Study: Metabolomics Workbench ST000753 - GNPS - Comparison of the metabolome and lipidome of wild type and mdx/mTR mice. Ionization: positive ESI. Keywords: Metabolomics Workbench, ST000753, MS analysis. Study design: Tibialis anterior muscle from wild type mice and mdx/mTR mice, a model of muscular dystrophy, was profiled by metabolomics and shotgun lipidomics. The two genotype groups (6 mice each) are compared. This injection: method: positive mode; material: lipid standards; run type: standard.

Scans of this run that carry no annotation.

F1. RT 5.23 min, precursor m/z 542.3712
strong (>30%): 507.3319 542.3711
medium (5-30%): 222.9941 225.0047 235.0257 237.0397 477.2777 495.2906 525.3450
weak (<5%): 196.9741 206.9963 240.9993 243.0248 253.0329 413.2536 477.3047 524.3481

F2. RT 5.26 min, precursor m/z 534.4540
strong (>30%): 88.1126 517.3386 534.4496
medium (5-30%): 144.1154 185.1509 239.1238 363.1654 397.0545 419.2280 419.2467 439.1205 457.2824 475.2951 517.2199 517.2521
weak (<5%): 102.1257 143.1197 228.1397 229.1464 251.0425 256.2619 301.1509 307.1096 347.2468 409.0854 411.0924 413.2782 427.0946 439.1414 445.1021 474.2733 474.2891 499.2214 499.2470 516.2259 516.3333

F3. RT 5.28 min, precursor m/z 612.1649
strong (>30%): 281.0503 297.0824 355.0699 612.1623
medium (5-30%): 207.0311 223.0624 266.9967 299.0611 371.1022 373.0798 595.1372

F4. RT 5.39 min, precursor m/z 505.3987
strong (>30%): 505.3927
medium (5-30%): 59.0626
weak (<5%): 115.0827 115.1238 149.0195 150.0252 167.0306 174.1220 177.1126 227.0768 280.1645 357.0373 392.2876 423.2282 442.9046 496.8685

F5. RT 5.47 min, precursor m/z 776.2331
strong (>30%): 355.0695 371.1015 776.2322
medium (5-30%): 281.0512 341.0185 429.0868 445.1189 503.1076 741.1949
weak (<5%): 207.0307 223.0628 266.9988 297.0826 389.1100 415.0340 519.1377

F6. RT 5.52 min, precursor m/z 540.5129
strong (>30%): 59.0630 540.5090
medium (5-30%): 88.1125 191.1064 253.1119 523.3953
weak (<5%): 60.0670 182.1143 193.0946 209.1169 221.1371 235.0908 256.2603 261.1037 262.1218 264.2634 452.4052 454.2643 464.4487 464.4595 482.2901 505.4930 522.4312 523.3445 523.4264 523.4463 523.4627

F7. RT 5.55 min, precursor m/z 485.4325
strong (>30%): 59.0623 485.4276
weak (<5%): 301.1369 383.1228 468.4457

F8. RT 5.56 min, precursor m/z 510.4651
strong (>30%): 510.4637
medium (5-30%): 59.0623 184.0723 469.3302 493.4214
weak (<5%): 88.1139 104.1073 118.1210 119.0263 195.1062 205.0728 223.0931 223.1008 469.3047 469.3544 492.3485 493.2514 493.3904 493.4928

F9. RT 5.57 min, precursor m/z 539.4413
strong (>30%): 88.1125 539.4463
medium (5-30%): 59.0637 261.1121 481.2658
weak (<5%): 71.0642 131.1284 208.1392 405.2326 413.3175 453.2795 479.2495 480.4444 495.2989 522.4124 522.5150

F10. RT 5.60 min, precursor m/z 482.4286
strong (>30%): 482.4285
medium (5-30%): 59.0625 441.2997 465.3675 465.3886
weak (<5%): 88.1135 89.1185 132.1370 133.0863 165.0977 166.0973 169.9917 193.0775 195.0977 210.1550 212.1316 224.1593 252.2680 264.2706 283.1796 283.1882 403.9825 414.2632 422.2361 447.1256 447.3910 447.4317 464.2583 464.3324 464.3683 464.4024 464.4602 465.3123 465.4469

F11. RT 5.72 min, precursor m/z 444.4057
strong (>30%): 185.1165 427.3753
medium (5-30%): 139.1114 203.1265 297.2401 315.2525 444.4029

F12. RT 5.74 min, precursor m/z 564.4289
strong (>30%): 547.4020 564.4279
medium (5-30%): 120.9951 193.0137 289.1754 289.1877 361.2038 379.2097 547.3265
weak (<5%): 102.9867 177.1071 211.0246 286.1718 504.2577

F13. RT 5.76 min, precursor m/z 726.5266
strong (>30%): 726.5275
medium (5-30%): 335.1271 335.1440 336.1221 336.1371 413.2646 414.2569 685.4438 709.5298
weak (<5%): 59.0680 71.0611 74.0989 177.1089 295.2235 301.1263 335.1012 413.2962 413.3348 414.2787 447.3516 447.3677 448.3433 611.3671 673.4279 682.2820 709.4020

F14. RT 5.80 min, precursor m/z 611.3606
strong (>30%): 499.2364 555.3002 611.3627
medium (5-30%): 443.1757
weak (<5%): 387.1126

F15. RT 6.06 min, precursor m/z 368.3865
strong (>30%): 88.1126 368.3875
medium (5-30%): 89.1159
weak (<5%): 90.1197 199.9643 323.3115 333.2794 351.2370

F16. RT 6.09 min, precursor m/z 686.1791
strong (>30%): 355.0687 371.1024 686.1812
medium (5-30%): 223.0621 281.0509 297.0811 391.2831 429.0909
weak (<5%): 149.0218 207.0320 266.9941 279.1595 341.0146 373.0833 669.1582

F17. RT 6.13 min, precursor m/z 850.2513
strong (>30%): 850.2477
medium (5-30%): 281.0498 341.0164 355.0688 371.0996 429.0863 445.1179 815.2073
weak (<5%): 221.0827 223.0617 266.9984 297.0805 415.0361 463.1324 503.1045 519.1372 577.1218

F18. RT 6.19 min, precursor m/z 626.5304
strong (>30%): 295.2246 309.2408 327.2548 609.5058 626.5331
medium (5-30%): 199.1326 277.2159 591.4945
weak (<5%): 165.1307 217.1449 291.2332

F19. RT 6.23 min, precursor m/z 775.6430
strong (>30%): 717.5901
medium (5-30%): 184.0730 775.6432

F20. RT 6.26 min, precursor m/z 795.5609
strong (>30%): 795.5593
medium (5-30%): 262.0499
weak (<5%): 198.9755 579.5359

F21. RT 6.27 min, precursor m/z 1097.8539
strong (>30%): 1097.8469
medium (5-30%): 739.5523 739.5878
weak (<5%): 579.5295 580.5271 680.4915 680.5122

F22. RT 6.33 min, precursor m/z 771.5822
strong (>30%): 580.5367 581.5425 582.5449
medium (5-30%): 754.5577 771.5854
weak (<5%): 579.5339

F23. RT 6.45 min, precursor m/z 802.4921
strong (>30%): 715.4603 802.4960
medium (5-30%): 445.2021 532.2347
weak (<5%): 463.2051

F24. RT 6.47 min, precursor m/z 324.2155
strong (>30%): 149.0238 279.1605 324.2175
medium (5-30%): 205.0855
weak (<5%): 86.0971 87.0436 88.1140 113.0592 115.0743 121.0296 195.1266 205.1009 241.1588 243.1293 264.1606 266.1447 279.0973 289.1637 289.2570 307.1483 307.1851 307.2448 307.2728

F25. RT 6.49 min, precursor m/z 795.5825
strong (>30%): 579.5343
medium (5-30%): 778.5607 795.5804

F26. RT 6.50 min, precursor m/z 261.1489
strong (>30%): 98.9752 158.0119 158.9963 159.0348 201.0634 220.0522
medium (5-30%): 85.0657 139.9988 140.9984

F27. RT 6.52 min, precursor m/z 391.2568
strong (>30%): 149.0229
medium (5-30%): 167.0335 279.1590
weak (<5%): 71.0868

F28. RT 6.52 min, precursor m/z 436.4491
strong (>30%): 436.4486
medium (5-30%): 149.0221 354.3719 391.2859
weak (<5%): 88.1165 113.1333 167.0336 279.1564 279.1660 377.1308 391.2693 419.3140

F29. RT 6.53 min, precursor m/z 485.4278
strong (>30%): 485.4234
medium (5-30%): 59.0621 383.1198 468.4395
weak (<5%): 71.0618 301.1434

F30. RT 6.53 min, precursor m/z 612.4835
strong (>30%): 549.4484 612.4822
medium (5-30%): 139.0379 183.1385 195.0995 223.0946 533.4532 567.4620 595.4603
weak (<5%): 181.0934 251.0904 269.1016 279.1521 279.1701 297.1675 355.0800 463.3798 465.3875 500.2523 539.3848 539.4039 556.2951 577.4340 577.4582 595.4084

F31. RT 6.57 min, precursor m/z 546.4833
strong (>30%): 546.4833
medium (5-30%): 529.3729
weak (<5%): 89.0599 133.0856 165.0904 177.1109 221.1391 247.2036 291.2302 335.2555 356.2806 357.2790 403.2297

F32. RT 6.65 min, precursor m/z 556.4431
strong (>30%): 556.4437
medium (5-30%): 311.2952 371.2279
weak (<5%): 57.0764 88.1117 89.0615 133.0817 133.0905 177.1096 265.1586 283.2648 285.2435 302.1566 327.1939 413.2768 479.3704 496.1918 498.2344 512.9149 521.4528 538.3915 538.5143 539.3906 539.4184 539.4321 539.4625

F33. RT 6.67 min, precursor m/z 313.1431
strong (>30%): 91.0542 149.0228 205.0857 313.1453
medium (5-30%): 296.1976
weak (<5%): 239.0684

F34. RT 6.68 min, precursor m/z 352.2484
strong (>30%): 74.0973 352.2489
medium (5-30%): 86.0973
weak (<5%): 335.2737

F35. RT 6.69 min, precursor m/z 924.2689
strong (>30%): 924.2694
medium (5-30%): 341.0179 355.0696 371.1009 429.0872 445.1188 889.2305
weak (<5%): 221.0827 223.0628 266.9990 281.0503 297.0815 415.0366 503.1073 519.1393 577.1227 651.1452 873.1945

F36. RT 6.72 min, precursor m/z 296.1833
strong (>30%): 149.0229
medium (5-30%): 205.0856 279.1582
weak (<5%): 121.0293

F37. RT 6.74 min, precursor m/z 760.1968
strong (>30%): 371.1012 760.2024
medium (5-30%): 281.0529 355.0684 429.0842
weak (<5%): 223.0650 266.9961 297.0801 299.0631 341.0166 373.0813 445.1152 447.1031 503.1030

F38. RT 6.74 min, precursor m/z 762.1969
strong (>30%): 762.2003
medium (5-30%): 355.0747 357.0663 371.0988 372.1050 373.0934
weak (<5%): 207.0321 208.0292 223.0593 269.0072 281.0552 282.0511 283.0503 283.0607 297.0876 299.0816 342.0082 343.0199 356.0594 356.0743 357.1007 372.0835 373.1176 373.1331 429.0800 429.1002 430.0880 431.0745 431.0982 431.1125 445.1275 446.1268 447.0909 447.1276 449.0935 505.1216

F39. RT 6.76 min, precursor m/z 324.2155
strong (>30%): 149.0221 279.1603 324.2162
medium (5-30%): 205.0841
weak (<5%): 86.0974 88.1119 102.1277 240.1330 266.1812 279.0959 289.1659 289.2143 307.1731 307.2065 307.2514

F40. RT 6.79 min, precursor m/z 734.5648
strong (>30%): 734.5678
medium (5-30%): 184.0732 609.2556
weak (<5%): 327.0710 356.9751 369.0058 385.0113 411.0278 580.5394 621.2945 627.2670 639.2789 639.3061 651.3267 657.2819 657.3597 669.3454 699.3865 699.4138 717.4142
